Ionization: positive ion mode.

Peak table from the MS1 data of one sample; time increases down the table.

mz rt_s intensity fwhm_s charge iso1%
642.611 951 3.8e1 8 - -
563.534 951 3.5e1 4 - -
628.582 951 3.5e1 6 - -
506.470 951 2.4e1 3 - -
611.648 951 2.4e1 10 - -
103.957 951 1.9e1 8 - -
217.105 951 1.5e1 6 - -
639.156 951 1.0e1 6 - -
624.637 951 5.4e1 2 - -
704.699 951 3.6e1 10 - -
589.546 951 3.0e1 3 - -
700.665 951 2.9e1 3 - -
489.419 951 1.2e1 5 - -
105.961 951 1.2e1 3 - -
660.652 952 5.1e1 13 - -
674.665 952 4.6e1 12 - -
692.691 952 4.4e1 8 - -
656.609 952 3.4e1 5 - -
527.541 952 2.3e1 4 - -
677.681 952 2.3e1 3 - -
509.485 952 2.2e1 3 - -
492.459 952 1.9e1 5 - -
380.342 952 1.9e1 9 - -
399.308 952 1.8e1 7 - -
101.011 952 1.7e1 10 - -
588.564 952 5.7e1 4 - -
647.643 952 3.7e1 4 - -
666.679 952 3.5e1 4 - -
611.638 952 3.0e1 5 - -
223.991 952 2.9e1 9 - -
549.526 953 3.1e1 4 - -
927.248 953 2.3e1 7 - -
547.500 953 2.3e1 5 - -
560.524 953 4.2e1 8 - -
621.609 953 3.9e1 3 - -
146.981 953 3.5e1 3 - -
661.634 953 3.4e1 3 - -
617.578 953 3.4e1 4 - -
498.505 953 3.3e1 8 - -
598.637 953 2.9e1 7 - -
587.531 953 2.7e1 7 - -
605.580 954 4.8e1 10 - -
688.675 954 4.1e1 4 - -
182.966 954 4.1e1 14 - -
614.571 954 4.0e1 4 - -
539.546 954 3.8e1 7 - -
615.555 954 3.3e1 5 - -
494.467 954 2.9e1 4 - -
743.716 954 1.1e1 4 - -
558.504 954 3.7e1 9 - -
395.230 954 2.1e1 5 - -
142.996 954 1.9e1 4 - -
662.662 955 5.7e1 13 - -
521.497 955 3.4e1 5 - -
692.702 955 3.1e1 6 - -
675.666 955 2.9e1 11 - -
499.515 955 1.0e1 5 - -
591.571 955 5.4e1 12 - -
581.589 955 4.7e1 15 - -
534.507 955 4.7e1 19 - -
563.538 955 3.8e1 7 - -
535.511 955 3.2e1 7 - -
682.649 955 2.8e1 5 - -
718.716 955 2.8e1 5 - -
587.542 955 2.6e1 6 - -
630.604 956 4.8e1 4 - -
647.636 956 4.2e1 3 - -
639.666 956 3.0e1 7 - -
702.719 956 2.5e1 3 - -
136.026 956 2.3e1 3 - -
101.507 956 2.1e1 4 - -
591.562 956 5.0e1 8 - -
512.514 956 5.0e1 5 - -
644.613 956 4.9e1 10 - -
645.608 956 3.8e1 4 - -
537.519 956 3.4e1 3 - -
601.551 956 3.2e1 4 - -
698.671 956 2.5e1 5 - -
336.326 956 1.5e1 4 - -
140.995 957 4.7e1 5 - -
677.666 957 3.3e1 4 - -
612.636 957 3.2e1 5 - -
700.677 957 3.1e1 8 - -
655.603 957 2.6e1 6 - -
478.437 957 1.5e1 5 - -
286.906 957 1.0e1 5 - -
540.555 957 6.2e1 16 - -
560.513 957 4.2e1 4 - -
182.195 957 3.2e1 17 - -
586.538 957 3.1e1 4 - -
676.675 958 4.9e1 9 - -
690.689 958 4.8e1 10 - -
575.537 958 3.9e1 9 - -
633.608 958 3.9e1 4 - -
643.601 958 2.4e1 4 - -
165.993 958 2.0e1 9 - -
142.990 958 1.9e1 10 - -
728.707 958 1.9e1 5 - -
757.744 958 8.1e0 4 - -
630.598 958 5.4e1 12 - -
